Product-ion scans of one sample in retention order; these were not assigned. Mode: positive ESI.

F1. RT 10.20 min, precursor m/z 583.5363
mz,intensity
581.3731,100
306.2823,10
283.2662,13
266.2603,7
265.2553,37
248.2484,5
247.2453,25
191.1819,6
181.1594,6
167.1446,6
157.1238,6
153.1282,6
149.1351,8
135.1178,10

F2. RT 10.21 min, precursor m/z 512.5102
mz,intensity
496.5109,9
495.5028,41
494.4994,100
476.4903,12
285.3029,18
284.2991,67
270.2837,8
267.2900,11
266.2874,38
256.2651,23
252.2718,8
229.2401,9
228.2346,52
95.0874,10

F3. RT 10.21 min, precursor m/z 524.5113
mz,intensity
522.6076,3
522.3212,2
506.4963,4
283.2842,4
282.2814,15
278.2873,8
266.2829,3
265.2753,24
264.2713,100
253.2726,3
252.2705,7
250.2561,4
242.2521,3

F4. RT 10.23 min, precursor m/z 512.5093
mz,intensity
495.5006,36
494.4990,100
285.3012,22
284.2993,56
270.2798,8
267.2900,12
266.2874,59
256.2672,29
254.2864,8
238.2554,12
229.2366,9
228.2346,56
147.0411,12
95.0865,12

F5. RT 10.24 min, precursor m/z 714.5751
mz,intensity
712.5471,13
711.5429,50
415.3090,31
414.3039,100
340.2772,14
339.2716,27
322.2630,6
321.2610,13
229.1630,6
215.1808,13
175.1484,6
158.0817,9
135.1195,7
121.1028,6

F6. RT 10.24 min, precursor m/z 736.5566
mz,intensity
736.5568,100
734.5354,3
733.5319,6
718.5554,2
669.4290,1
662.5381,2
661.5345,5
577.4172,1
467.2488,1
455.3020,3
454.3002,5

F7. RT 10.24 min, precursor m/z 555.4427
mz,intensity
555.4443,100
553.4787,3
552.6459,3
538.5283,3
537.4308,4
506.5017,3
485.3658,4
355.0707,4
283.2813,3
282.2813,4
265.2745,6
264.2709,19
252.2697,4

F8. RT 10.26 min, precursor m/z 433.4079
mz,intensity
433.4082,100
165.0901,5
111.0434,14

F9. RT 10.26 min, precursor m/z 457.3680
mz,intensity
457.3685,100
381.4279,2
380.4242,2

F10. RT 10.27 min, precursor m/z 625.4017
mz,intensity
625.3997,22
623.4719,21
623.0385,23
622.0356,100
558.0225,5
541.0158,2
540.0128,11
477.9955,4
475.9996,3
455.9956,2
393.9779,3

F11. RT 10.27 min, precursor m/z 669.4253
mz,intensity
669.4263,100
667.6973,1
667.4995,21
630.3800,2
629.3800,11
419.2570,1
409.3038,1

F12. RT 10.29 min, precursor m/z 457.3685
mz,intensity
457.3690,100
380.4302,6
263.2021,2
187.0361,2

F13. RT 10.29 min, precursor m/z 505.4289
mz,intensity
505.4289,100
503.3711,14
503.3252,8
502.3763,18
305.2438,5
265.2773,17
264.2704,70
253.2754,5
252.2720,9
250.2549,13
238.2536,7

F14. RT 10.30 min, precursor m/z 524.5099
mz,intensity
522.8193,6
522.6018,4
522.3115,4
457.3695,18
327.2310,15
283.2856,4
282.2828,17
268.2682,4
265.2744,20
264.2713,100
252.2712,13
251.2605,6
250.2561,24
245.1497,6

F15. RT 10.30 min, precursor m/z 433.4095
mz,intensity
433.4062,33
431.3853,27
431.3210,7
430.3898,10
206.1266,6
177.0923,7
166.0955,19
165.0923,100
164.0836,30
163.1163,7
137.0973,7
136.0875,7
121.0663,8

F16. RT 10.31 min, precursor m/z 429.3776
mz,intensity
429.3792,6
427.3064,5
401.3483,3
219.1409,4
205.1246,12
191.1082,9
177.0930,12
166.0947,10
165.0922,100
164.0845,24
163.1146,7
149.0978,7
137.0967,11
136.0885,5

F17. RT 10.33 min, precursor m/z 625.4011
mz,intensity
625.3991,29
623.4721,5
623.0406,24
622.0358,100
558.0243,5
541.0142,4
540.0123,13
477.9939,6
476.0008,3
455.9919,3
415.9788,3
393.9743,3

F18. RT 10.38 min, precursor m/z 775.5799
mz,intensity
775.5786,100
773.6180,6
773.5377,3
772.5583,2
704.5371,4
637.4955,2
355.0742,5
299.0643,2
223.0660,2

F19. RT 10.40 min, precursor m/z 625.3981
mz,intensity
625.4004,30
623.0393,26
622.0363,100
558.0244,6
541.0153,2
540.0131,12
477.9972,5
476.0007,3
455.9948,2
415.9794,2
413.9858,3
393.9783,2
331.9584,3

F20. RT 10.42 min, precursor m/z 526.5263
mz,intensity
510.5164,9
509.5192,47
508.5157,100
491.5035,6
490.5126,7
298.3142,11
285.3013,9
284.2975,51
271.2884,6
270.2806,22
266.2872,23
256.2670,17
252.2724,11
242.2509,33

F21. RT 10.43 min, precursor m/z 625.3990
mz,intensity
625.4000,33
623.0386,24
622.0363,100
558.0209,3
540.0120,11
477.9956,4
476.0006,3
455.9918,2
393.9777,3

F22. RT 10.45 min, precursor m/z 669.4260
mz,intensity
669.4274,100
667.7952,38
667.5587,2
667.4595,40
667.3752,1
666.5450,6
548.5051,1
438.2945,1
416.3282,2
317.2114,1

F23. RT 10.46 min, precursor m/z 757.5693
mz,intensity
757.5669,100
725.5132,1
702.5142,1
701.5072,1
700.5048,7
699.5046,13
586.5172,1
419.2656,2
355.0769,1
310.2845,1

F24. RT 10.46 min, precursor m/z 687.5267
mz,intensity
687.5261,100
685.5609,1
685.4483,1
627.4341,1

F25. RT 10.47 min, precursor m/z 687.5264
mz,intensity
687.5258,100
685.5643,2
685.4955,1
685.4487,2
685.3989,1
684.5405,1
668.1321,1
667.7873,1
629.4493,1
284.2716,1

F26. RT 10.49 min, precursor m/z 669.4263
mz,intensity
669.4274,100
667.7976,29
667.4601,29
666.5476,3
666.4674,1
633.4850,1
499.3756,4
418.2506,1
413.3210,1

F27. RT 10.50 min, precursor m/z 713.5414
mz,intensity
713.5417,100
711.4398,1
710.5275,2
710.1908,1
676.4969,1
675.4894,3
674.4890,9
673.4908,6
653.5212,1
652.5113,1
651.5093,1

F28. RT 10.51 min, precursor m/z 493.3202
mz,intensity
493.3192,100
490.3825,2
187.0370,2

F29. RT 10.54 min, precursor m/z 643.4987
mz,intensity
643.4979,100
641.5361,3
359.2952,1
358.2884,6
357.2814,3
215.1826,1

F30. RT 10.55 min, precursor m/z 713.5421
mz,intensity
713.5413,100
710.5443,2
710.1769,2
676.5020,3
675.5070,8
80.9508,2

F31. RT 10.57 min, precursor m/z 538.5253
mz,intensity
520.5156,3
283.2859,4
282.2826,18
266.2777,2
265.2745,21
264.2714,100
256.2650,2
253.2746,2
252.2717,12
236.2393,8

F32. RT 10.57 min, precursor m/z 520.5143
mz,intensity
520.5121,3
283.2867,3
282.2820,20
265.2756,20
264.2712,100
252.2724,13
236.2393,8

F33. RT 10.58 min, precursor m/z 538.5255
mz,intensity
520.5125,2
283.2851,4
282.2822,16
266.2796,2
265.2748,20
264.2713,100
253.2745,3
252.2716,12
236.2393,9

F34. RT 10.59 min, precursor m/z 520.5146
mz,intensity
292.3015,2
283.2826,4
282.2810,18
265.2749,27
264.2710,100
256.2627,3
252.2706,13
237.2437,2
236.2399,12

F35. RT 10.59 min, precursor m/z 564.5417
mz,intensity
561.5080,3
547.5340,3
546.5272,3
499.3799,3
283.2856,3
282.2820,17
265.2743,19
264.2714,100
252.2713,11

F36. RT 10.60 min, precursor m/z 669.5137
mz,intensity
669.5140,100
667.7900,1
667.5270,1
667.4813,1
666.5523,1
631.4585,1
607.5593,1
606.5450,2
586.5237,3
557.3810,1
500.3774,1
499.3790,3
332.2744,1
104.9916,2

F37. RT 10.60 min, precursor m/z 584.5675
mz,intensity
584.5685,3
582.3768,61
581.5101,5
581.3715,100
567.5591,11
566.5565,19
548.5417,7
340.3207,3
308.2947,4
298.3118,12
296.3002,2
281.3075,3
280.3050,7
268.2726,3

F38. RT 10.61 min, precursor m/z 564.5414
mz,intensity
546.5316,3
528.5224,2
499.3766,2
283.2868,4
282.2831,20
265.2744,24
264.2712,100
262.2555,2
253.2741,3
252.2724,11
195.0402,3

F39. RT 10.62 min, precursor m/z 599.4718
mz,intensity
599.4717,100
597.5126,13
597.3577,2

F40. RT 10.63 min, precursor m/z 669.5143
mz,intensity
669.5132,100
667.4636,6
653.5497,3
632.4737,3
631.4696,11
471.4162,3
349.2150,7
327.2329,5

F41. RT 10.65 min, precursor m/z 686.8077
mz,intensity
686.8093,100
684.5240,3
629.4606,4
616.5401,3
560.5074,3
525.8619,4
420.2635,4
419.2581,17

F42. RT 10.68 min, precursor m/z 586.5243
mz,intensity
586.5234,100
583.5002,2
583.3793,9
566.5501,4
299.3130,3
282.2747,2
264.2715,6

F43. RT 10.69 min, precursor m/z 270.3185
mz,intensity
270.3185,100
186.2241,48
86.0629,5

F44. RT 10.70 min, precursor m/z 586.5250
mz,intensity
586.5226,100
584.3883,4
583.3796,22
582.3780,4
572.5471,3
569.5199,4
566.5501,4
310.3141,5
292.3038,5
264.2685,6
147.0386,4

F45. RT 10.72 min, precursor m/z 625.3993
mz,intensity
625.3987,52
623.0380,27
622.0365,100
558.0220,4
540.0108,13
477.9961,5
475.9984,2
455.9946,3
393.9777,3
331.9580,3

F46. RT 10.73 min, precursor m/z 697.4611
mz,intensity
695.5380,8
641.5089,10
640.5118,47
639.5042,100
632.4681,5
613.4834,6
414.3052,9
337.2791,6
223.0634,8
82.9456,9
80.9481,20

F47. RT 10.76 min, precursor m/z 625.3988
mz,intensity
625.3993,50
623.0389,22
622.0354,100
558.0242,4
541.0150,3
540.0104,10
477.9940,4
455.9892,3
413.9843,2
393.9729,4
331.9594,2

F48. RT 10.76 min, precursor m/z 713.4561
mz,intensity
713.4536,100
711.4736,6
677.5015,2
676.5066,10
675.4986,18
654.5202,5
653.5161,6
420.2613,2
419.2597,3
415.3083,4
414.3020,9
211.1511,2
82.9468,4
80.9483,12

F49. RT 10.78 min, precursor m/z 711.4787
mz,intensity
711.4709,16
709.1757,12
677.5073,10
676.5029,58
675.5006,100
655.5267,6
654.5194,14
653.5178,34
640.5027,12
420.2593,8
414.3092,12
82.9443,11
80.9485,30

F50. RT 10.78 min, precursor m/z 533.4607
mz,intensity
533.4584,100
531.3970,27
530.4062,12
282.2824,37
281.2982,9
278.2869,28
264.2720,13
95.0855,12

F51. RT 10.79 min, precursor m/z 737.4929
mz,intensity
735.8560,9
735.4976,13
734.4648,7
702.5177,47
701.5151,100
680.5325,10
679.5304,25
677.4941,10
676.5041,40
675.4996,86
653.5102,10
419.2597,33
82.9408,7
80.9487,13

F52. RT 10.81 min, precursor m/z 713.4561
mz,intensity
713.4525,100
711.4774,2
710.1758,2
677.5082,4
676.5093,15
675.5021,36
654.5175,7
653.5159,8
420.2518,2
419.2599,2
414.3022,2
413.2012,2
82.9455,2
80.9488,7

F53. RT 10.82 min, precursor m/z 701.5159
mz,intensity
701.5165,100
496.3303,3
467.3083,4
447.2977,3
438.2899,6
420.2636,8
419.2570,33
409.2676,5
355.0764,7
327.2296,5
281.0570,5
223.0700,5

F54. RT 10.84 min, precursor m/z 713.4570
mz,intensity
713.4525,100
711.4797,4
677.4979,2
676.5035,13
675.5021,32
654.5293,3
653.5184,9
562.5256,2
419.2579,5
414.3060,2
413.2078,2
357.2952,2
82.9450,2
80.9483,5

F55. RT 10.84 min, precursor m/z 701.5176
mz,intensity
701.5153,100
505.3371,3
496.3326,5
467.3104,3
447.2952,3
439.2971,3
438.2944,4
437.2853,2
420.2620,10
419.2563,22
389.2580,3
380.2487,3
371.0981,4
327.2275,3

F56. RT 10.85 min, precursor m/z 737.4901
mz,intensity
737.4843,9
735.8315,6
735.4973,5
703.5292,14
702.5200,55
701.5170,100
680.5385,14
679.5339,23
676.5078,15
675.4974,25
653.5139,7
419.2609,7
82.9465,6
80.9485,18

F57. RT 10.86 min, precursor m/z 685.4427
mz,intensity
685.4439,100
683.5295,1

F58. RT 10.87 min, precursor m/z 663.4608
mz,intensity
663.4627,20
661.5520,5
660.5338,11
608.4001,17
607.3984,39
553.3406,7
552.3375,36
551.3347,79
497.2832,6
496.2746,35
495.2715,100
440.2140,8
439.2081,32
383.1453,6

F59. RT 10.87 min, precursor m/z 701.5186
mz,intensity
701.5162,100
699.4448,2
679.4805,2
621.4152,2
583.3922,2
554.3793,2
496.3336,3
438.2924,3
420.2603,8
419.2571,25
371.2466,2
355.0737,2
327.2345,2
157.1094,2

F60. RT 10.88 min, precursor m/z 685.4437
mz,intensity
685.5386,1
685.4437,100

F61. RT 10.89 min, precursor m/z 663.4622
mz,intensity
663.4610,13
661.5471,7
608.4005,20
607.4587,4
607.3967,40
553.3386,5
552.3375,20
551.3344,61
497.2776,6
496.2751,31
495.2726,100
440.2168,6
439.2074,32
383.1475,6

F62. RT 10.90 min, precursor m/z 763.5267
mz,intensity
761.5827,8
761.4716,10
760.5876,13
760.4779,5
703.5202,10
702.5214,40
701.5188,54
680.5428,4
679.5349,8
420.2678,4
419.2604,10
102.0728,6
101.0711,100
98.0730,3

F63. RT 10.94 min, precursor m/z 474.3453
mz,intensity
474.3453,100
472.3462,1
471.3367,2
210.0467,1
209.0516,5
208.0452,15
106.0640,1
80.9479,1

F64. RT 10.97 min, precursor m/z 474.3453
mz,intensity
474.3439,100
472.4901,1
472.3868,1
472.3369,1
471.3330,1
210.0585,1
209.0497,6
208.0450,16

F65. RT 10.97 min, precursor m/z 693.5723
mz,intensity
693.5698,100
691.4688,2
634.4940,2
633.4890,2
630.5502,4
625.3946,3
527.4052,2
416.3200,5
354.2788,2
353.2709,4
341.2869,3
323.2763,3

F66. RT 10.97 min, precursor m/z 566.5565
mz,intensity
550.5581,8
549.5487,26
548.5438,100
531.5352,9
530.5400,9
429.3474,7
327.2278,10
302.3057,25
287.2021,9
285.2997,27
284.2981,97
282.2836,19
266.2868,32
264.2714,7

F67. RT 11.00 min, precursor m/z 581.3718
mz,intensity
581.3720,100
562.4963,1
443.3518,1
325.2159,2
301.2176,1
279.2926,1
278.2867,4
264.2687,2

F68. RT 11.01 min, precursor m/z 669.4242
mz,intensity
669.4258,100
667.5435,2
614.5627,2
588.5450,1
560.3969,1
416.3230,9
341.2894,3
324.2847,1
323.2787,5
311.2991,2
213.1631,1
189.1636,1
177.1297,1
158.0809,2

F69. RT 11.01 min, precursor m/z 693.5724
mz,intensity
693.5728,100
691.5654,4
691.5252,4
691.4736,9
690.4882,5
625.5246,11
625.3907,6
615.5106,7
528.4130,5
527.4123,7
416.3221,20
353.2762,6
115.0353,4
76.0399,4

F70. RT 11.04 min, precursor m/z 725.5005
mz,intensity
725.5036,100
723.5676,8
722.4882,6
689.5178,15
686.4435,18
685.5048,5
685.4428,49
669.4362,6
641.5150,10
527.4129,5
409.7675,5

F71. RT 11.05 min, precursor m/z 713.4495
mz,intensity
713.4526,100
711.5605,2
711.2389,2
643.5249,4
642.5199,10
641.5182,5
460.2890,7
438.2952,2

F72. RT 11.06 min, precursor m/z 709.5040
mz,intensity
707.4917,5
707.1688,13
643.5292,9
642.5196,33
641.5155,100
589.4852,4
277.2185,4
90.9753,6

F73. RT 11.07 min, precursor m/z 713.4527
mz,intensity
713.4522,100
710.5848,2
643.5281,3
642.5207,7
589.4810,2
576.5362,2
438.7992,2

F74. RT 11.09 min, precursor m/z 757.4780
mz,intensity
757.4787,100
755.5652,4
701.5156,7
690.5222,6
689.4954,8

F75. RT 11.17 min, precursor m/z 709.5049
mz,intensity
707.5873,31
707.4778,4
707.1843,9
643.5296,11
642.5184,65
641.5167,100
641.4377,4
233.1800,6

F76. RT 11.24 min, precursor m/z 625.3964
mz,intensity
625.3976,83
623.0361,22
622.0335,100
558.0209,4
540.0083,13
477.9930,6
455.9919,2
393.9747,3
331.9520,2

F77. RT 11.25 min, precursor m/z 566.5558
mz,intensity
566.5621,2
549.5463,2
548.5482,4
310.3125,3
293.3072,3
292.3046,9
284.2980,2
283.2805,3
282.2823,17
266.2802,3
265.2738,22
264.2711,100
252.2713,9
236.2412,6

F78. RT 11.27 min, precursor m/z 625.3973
mz,intensity
625.3981,100
623.5245,4
623.0384,26
622.0350,94
559.5223,2
558.0212,4
541.0135,3
540.0104,11
477.9927,6
475.9925,2
455.9959,3
413.9800,2
331.9565,2

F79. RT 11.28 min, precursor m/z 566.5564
mz,intensity
564.5540,4
548.5431,3
530.5263,3
429.3353,5
312.3369,3
310.3170,4
292.2999,9
284.2963,3
283.2841,5
282.2848,15
265.2748,26
264.2713,100
252.2710,10
236.2363,6

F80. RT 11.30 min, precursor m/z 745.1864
mz,intensity
745.1815,100
743.5957,4
676.5847,6
669.4169,3
560.5298,4
559.5194,4

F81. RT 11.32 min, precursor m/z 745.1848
mz,intensity
745.1862,100
743.5674,4
703.5270,3
683.4979,8
609.4865,3

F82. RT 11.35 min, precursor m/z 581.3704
mz,intensity
581.3715,100
579.5017,1
563.5703,1
328.2321,7
327.2302,55
302.2178,5
301.2151,30
282.2802,2

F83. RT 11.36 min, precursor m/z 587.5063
mz,intensity
587.5063,100
585.5438,3
585.4785,12
584.4775,31
584.3774,5
329.2374,3
328.2334,39
327.2292,23
306.2509,2
305.2485,9
302.2173,18
301.2145,17
292.3113,3

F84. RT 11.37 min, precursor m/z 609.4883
mz,intensity
609.4891,37
328.2331,24
327.2296,100

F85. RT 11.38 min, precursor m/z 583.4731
mz,intensity
583.4708,31
581.3716,100
328.2328,11
327.2301,50
302.2165,6
301.2141,36

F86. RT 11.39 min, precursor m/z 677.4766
mz,intensity
662.6155,4
611.4943,11
610.4903,41
609.4891,90
339.1839,4
337.1698,3
328.2278,19
327.2305,100

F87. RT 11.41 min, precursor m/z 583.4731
mz,intensity
583.4714,16
581.3719,100
328.2333,4
327.2298,25
301.2153,16

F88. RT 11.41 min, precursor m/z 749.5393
mz,intensity
746.1873,5
745.8438,4
705.5401,11
704.5342,52
703.5304,100
703.4458,3
610.4911,3
419.2564,10

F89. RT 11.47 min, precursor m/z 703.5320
mz,intensity
703.5318,100
701.5032,4
625.3902,5
420.2608,11
419.2596,36
356.0686,7
355.0761,8
277.2237,4
223.0672,5

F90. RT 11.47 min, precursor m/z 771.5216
mz,intensity
771.5233,13
705.5329,12
704.5334,49
703.5312,100
703.4757,5
609.4880,6
420.2594,7
419.2628,10

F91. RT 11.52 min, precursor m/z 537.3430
mz,intensity
537.3439,100
535.3181,2
534.5164,2
299.3083,7
283.2834,5
282.2832,16
281.2974,5

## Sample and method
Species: Homo sapiens
MS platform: maXis
Preparation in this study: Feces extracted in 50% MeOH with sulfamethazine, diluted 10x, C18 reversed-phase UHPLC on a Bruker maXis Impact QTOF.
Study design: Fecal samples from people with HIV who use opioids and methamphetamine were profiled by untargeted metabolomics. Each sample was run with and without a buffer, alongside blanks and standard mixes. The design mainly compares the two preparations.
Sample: extract: 50% methanol; clinical group: HIV infection with opioid and methamphetamine addiction; treatment: with buffer; material: feces; method: C18 RP-UHPLC, Bruker maXis Impact
Data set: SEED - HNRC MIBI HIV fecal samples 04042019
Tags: CMI, SEED, HIV, fecal, Human
MassIVE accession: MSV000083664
